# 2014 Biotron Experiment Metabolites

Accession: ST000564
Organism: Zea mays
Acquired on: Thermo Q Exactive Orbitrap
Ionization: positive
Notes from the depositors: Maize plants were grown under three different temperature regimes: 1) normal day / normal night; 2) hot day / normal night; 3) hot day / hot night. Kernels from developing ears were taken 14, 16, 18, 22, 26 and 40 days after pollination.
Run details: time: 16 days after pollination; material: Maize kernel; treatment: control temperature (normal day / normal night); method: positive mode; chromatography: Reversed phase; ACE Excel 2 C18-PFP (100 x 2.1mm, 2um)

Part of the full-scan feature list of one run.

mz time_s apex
208.9749 144 1.7e5
158.5209 144 1.5e5
231.9900 144 1.4e5
279.0284 144 1.4e5
197.0206 144 1.3e5
372.9857 144 1.1e5
244.0122 144 1.1e5
297.0403 144 1.1e5
179.0132 144 1.0e5
233.9903 144 8.8e4
258.9770 144 8.7e4
364.9791 144 8.6e4
270.9309 144 8.0e4
289.9710 144 7.4e4
111.0156 144 7.0e4
321.0132 144 6.9e4
259.9845 144 6.1e4
87.9998 144 5.4e4
190.9641 145 6.1e5
156.9811 145 4.7e5
307.9825 145 3.9e5
393.0336 145 2.6e5
209.0038 145 2.3e5
226.9665 145 2.2e5
118.0203 145 1.8e5
296.9899 145 1.6e5
239.9986 145 1.5e5
106.0105 145 1.3e5
215.9794 145 1.2e5
177.0247 145 9.7e4
257.0064 145 8.6e4
142.0504 145 7.7e4
320.9700 145 6.1e4
199.9722 145 6.1e4
138.5093 145 5.9e4
301.0305 145 5.3e4
407.9999 145 5.0e4
178.9703 145 4.8e4
147.5145 146 1.7e5
109.0149 146 1.3e5
254.9582 146 1.3e5
205.0192 146 1.2e5
120.5227 146 1.2e5
129.5282 146 1.0e5
214.9873 146 7.5e4
225.0186 146 5.8e4
278.9997 146 5.6e4
206.9795 146 5.4e4
149.5154 146 5.3e4
132.0133 146 5.3e4
186.4997 146 5.1e4
272.9685 147 1.3e5
97.0053 147 8.8e4
216.9644 147 7.7e4
131.5288 147 5.9e4
261.0275 147 5.8e4
231.9665 147 5.4e4
189.1239 148 9.6e4
140.0233 148 8.1e4
196.9763 148 8.0e4
224.9689 148 1.1e5
189.0068 149 5.5e4
130.0865 151 4.2e5
101.0351 151 9.4e4
110.5289 151 5.1e4
96.1599 154 9.0e4
141.1585 155 2.0e5
176.0654 156 8.7e4
197.0061 156 8.4e4
142.9622 156 5.7e4
154.0841 157 2.9e5
133.0994 158 1.2e5
216.0543 158 5.0e4
188.9785 158 5.0e4
153.0411 160 1.6e5
142.9618 161 4.9e4
106.9924 162 1.8e5
117.9461 162 7.8e4
140.0301 165 5.1e4
139.9871 166 5.1e4
237.0739 166 4.9e4
332.0744 169 5.6e4
102.5190 171 6.6e4
206.1023 172 4.9e4
170.4882 174 5.3e4
162.0586 180 2.7e5
143.9593 180 2.2e5
245.0768 180 3.3e5
267.0592 180 2.5e5
171.5339 181 1.7e5
329.0299 181 8.7e4
161.0326 183 1.3e5
121.0403 183 3.2e5
357.2499 184 5.0e4
188.0543 186 5.8e4
125.0326 188 4.9e4
145.9542 189 1.0e5
158.9719 189 8.3e4
130.5260 192 8.3e4
90.5135 197 1.1e5
248.9916 200 5.5e4
157.0133 201 3.3e5
104.5238 201 1.0e5
136.5076 202 7.0e4
139.0026 203 2.2e5
197.0062 203 1.5e5
230.9809 203 6.7e4
206.0657 207 6.6e4
121.0653 207 8.6e4
142.9622 209 6.9e4
182.9614 210 6.6e4
154.9642 211 6.1e4
146.9376 212 2.1e5
123.0446 213 4.9e5
147.0441 213 1.5e5
226.0452 213 1.5e5
107.0493 213 8.5e4
100.9322 213 8.0e4
203.0346 213 7.7e4
266.0342 214 2.1e5
119.0497 214 1.7e5
190.0029 214 1.4e5
282.0057 214 5.5e4
139.5226 214 4.8e4
275.1109 215 1.0e5
407.1155 217 5.2e4
212.0531 221 6.4e4
190.0712 222 1.0e5
665.1183 225 6.0e4
580.0167 225 1.8e5
352.0366 226 7.4e4
542.0677 226 7.2e4
359.5217 227 1.0e5
333.0639 228 6.4e5
664.1178 228 2.2e5
351.5359 228 2.5e5
262.6769 228 6.4e4
359.0178 231 1.0e5
76.5160 231 6.5e4
134.9872 234 2.2e5
221.0925 236 7.7e4
187.9643 242 1.2e5
127.9897 242 5.8e4
237.0740 243 1.9e5
308.0816 252 7.7e4
307.0828 253 5.7e5
184.9691 253 1.1e5
108.9589 254 7.1e4
136.9723 254 6.0e4
157.9738 254 2.1e5
175.0599 256 5.3e4
126.9904 264 1.3e5
179.4934 266 5.4e4
90.9483 271 1.1e5
108.9880 272 5.4e4
167.0313 276 5.4e4
213.9226 277 1.2e5
125.0031 278 3.4e5
163.9650 278 2.1e5
228.9136 278 1.3e5
163.0034 278 6.8e4
196.9408 278 5.9e4
149.9404 278 5.8e4
97.0085 278 1.8e5
230.9092 278 7.4e4
182.9365 278 5.0e4
115.9707 280 3.2e5
125.0326 280 5.1e4
161.9454 281 5.0e4
106.0045 282 7.9e4
195.9436 282 4.8e4
125.9616 282 3.7e5
204.9282 282 9.1e4
267.0847 282 4.8e4
174.9852 285 1.0e5
152.9684 285 7.3e4
210.9503 285 7.2e4
147.9896 288 9.7e4
119.0099 289 2.2e5
149.9795 289 8.5e4
160.9730 292 9.6e4
232.9275 292 8.4e4
107.9508 294 2.3e5
86.9934 294 1.2e5
133.9505 295 1.0e5
410.1582 295 8.2e4
274.9195 295 5.8e4
258.1450 295 5.2e4
155.0317 295 4.9e4
212.9463 296 8.7e4
134.9582 296 2.2e5
142.9621 296 5.5e4
161.9699 297 5.0e5
137.9533 299 6.0e4
248.9003 300 6.6e4
118.9628 302 4.8e5
83.0223 302 2.4e5
126.9511 302 5.6e4
114.9716 303 4.4e5
145.9609 304 8.8e4
100.9996 305 5.6e5
120.9670 305 1.3e5
123.0140 305 1.3e5
170.9577 306 1.3e5
88.9533 306 6.5e4
176.9804 307 3.8e5
124.9740 307 1.2e5
135.9562 307 1.1e5
154.9416 307 9.9e4
117.9802 307 6.9e4
230.9575 307 6.0e4
231.9328 308 1.3e5
170.9728 308 1.2e5
107.0012 308 8.8e4
164.9483 309 6.7e5
256.9084 309 2.2e5
194.9439 309 3.0e5
146.9578 309 1.1e5
98.9562 310 1.2e5
126.0275 311 7.2e4
121.9846 311 6.1e4
178.9506 311 5.1e4
181.9510 311 4.6e5
152.9973 311 2.9e5
216.9195 311 1.1e5
193.0681 314 1.7e5
141.0717 314 1.6e5
117.9668 315 2.8e5
194.9814 315 5.1e4
138.9917 316 3.9e5
201.9729 316 5.7e4
151.0091 317 1.0e5
139.9872 317 4.8e4
143.9653 318 1.1e5
105.0039 319 5.0e5
132.9983 320 1.2e5
172.9517 321 2.0e5
154.9931 321 2.0e5
186.9651 321 5.3e4
152.9470 322 1.9e5
106.9638 323 1.6e5
144.9923 323 9.8e4
196.9323 323 9.2e4
142.9668 324 9.7e4
121.0261 325 1.3e5
200.9472 326 2.6e5
91.0397 327 2.8e5
252.0722 329 9.0e4
151.9606 329 8.3e4
142.9619 330 5.3e4
117.9350 331 6.7e4
126.9246 335 5.2e4
81.5082 340 8.9e4
156.0424 341 4.0e5
88.5256 341 1.7e5
93.0162 344 2.1e5
186.9813 346 3.5e5
223.9881 346 3.3e5
102.0213 346 1.0e5
81.0150 347 1.1e5
90.0205 347 1.1e5
130.0172 347 7.7e4
122.5474 349 2.1e5
110.0091 350 1.1e5
239.9354 350 4.9e4
79.5204 351 2.1e5
357.2499 351 9.0e4
120.0241 352 3.4e5
139.9637 353 2.3e5
179.1289 353 7.8e4
88.5215 353 6.9e4
193.9306 353 4.9e4
236.9390 353 8.8e4
165.9821 353 7.8e4
142.9776 354 7.6e4
290.0865 355 3.9e5
176.0139 356 1.1e5
185.1290 356 1.1e5
148.0189 357 1.9e5
369.2491 357 9.1e4
137.9870 359 3.8e5
207.9857 359 5.0e4
177.9573 360 1.3e5
140.9818 361 2.6e5
247.1295 361 1.2e5
129.9793 361 9.9e4
169.9740 361 6.8e4
223.9631 362 1.1e5
204.9673 362 9.9e4
167.9773 363 6.0e5
100.0336 363 4.0e5
195.9689 363 2.4e5
279.9242 363 1.3e5
166.9814 363 5.7e4
254.9490 363 5.5e4
238.9279 363 5.0e4
138.9863 364 3.4e5
130.0083 364 2.0e5
151.0178 364 5.5e4
102.0136 365 5.7e4
217.9601 366 1.9e5
90.5220 366 9.0e4
253.9252 366 5.6e4
213.0186 366 5.6e4
143.9751 366 5.5e4
129.0548 367 7.5e4
104.5239 367 2.2e5
179.5449 367 2.2e5
301.0899 367 1.3e5
168.0361 367 1.2e5
174.9765 369 5.5e4
119.0017 370 3.1e5
115.9649 370 6.3e4
102.0070 370 5.0e4
209.9816 370 5.0e4
229.1554 371 3.2e5
199.9970 371 3.1e5
131.9747 371 2.4e5
180.9900 371 2.1e5
91.5245 371 1.5e5
111.5223 371 9.4e4
257.1134 371 7.2e4
156.9663 372 1.9e5
90.5075 372 1.0e5
132.1023 373 2.1e5
87.0049 373 4.8e4
116.0023 374 1.4e5
128.9512 374 8.9e4
184.9609 374 7.0e4
373.5525 375 5.4e4
100.5299 375 5.2e4
90.5220 376 1.1e5
267.0848 376 9.4e4
227.0918 376 8.2e4
139.9871 376 7.6e4
90.5500 377 8.2e4
154.9672 377 5.5e4
94.5217 377 5.4e4
100.5109 378 2.7e5
96.5269 378 6.0e4
352.5433 379 1.2e5
155.9869 379 7.5e4
146.9816 380 1.1e5
333.5689 380 5.9e5
279.1012 380 2.4e5
241.1543 380 2.4e5
167.4952 380 9.5e4
251.9294 380 8.4e4
666.1342 380 5.4e4
73.0656 381 2.2e5
101.5282 381 1.6e5
108.5371 381 7.6e4
181.9881 381 7.5e4
259.1293 381 5.6e4
91.5291 381 5.2e4
82.5380 382 6.9e5
158.0030 382 4.5e5
149.0598 382 2.7e5
131.0493 382 2.1e5
103.0546 382 1.5e5
250.0383 382 1.1e5
108.5183 382 7.4e4
114.0267 382 7.0e4
172.9962 382 5.5e4
77.0390 382 5.4e4
219.9568 382 5.2e4
306.0817 383 4.4e5
90.5074 383 1.4e5
210.0506 383 1.4e5
107.0495 383 7.6e4
163.4910 383 5.2e4
132.0037 383 4.5e5
84.0817 383 7.8e4
91.5052 383 6.5e4
241.0464 383 4.8e4
198.0012 384 6.1e4
102.1283 385 1.0e5
102.0065 385 9.5e4
126.9721 386 6.4e4
196.1542 386 5.9e4
83.0382 386 8.7e4
173.0785 387 1.5e5
125.0825 387 6.6e4
77.9993 388 1.4e5
144.1134 388 5.8e4
139.9871 388 5.4e4
111.9686 388 5.8e4
176.1393 390 1.1e5
110.0718 390 9.8e4
125.0714 390 6.8e4
102.0071 391 1.1e5
90.5036 391 8.1e4
99.5129 391 5.7e5
146.1175 391 2.9e5
124.0370 391 1.1e5
83.5367 391 1.1e5
212.0915 391 8.6e4
251.1370 393 6.0e4
268.1042 393 4.9e4
193.9894 393 1.6e5
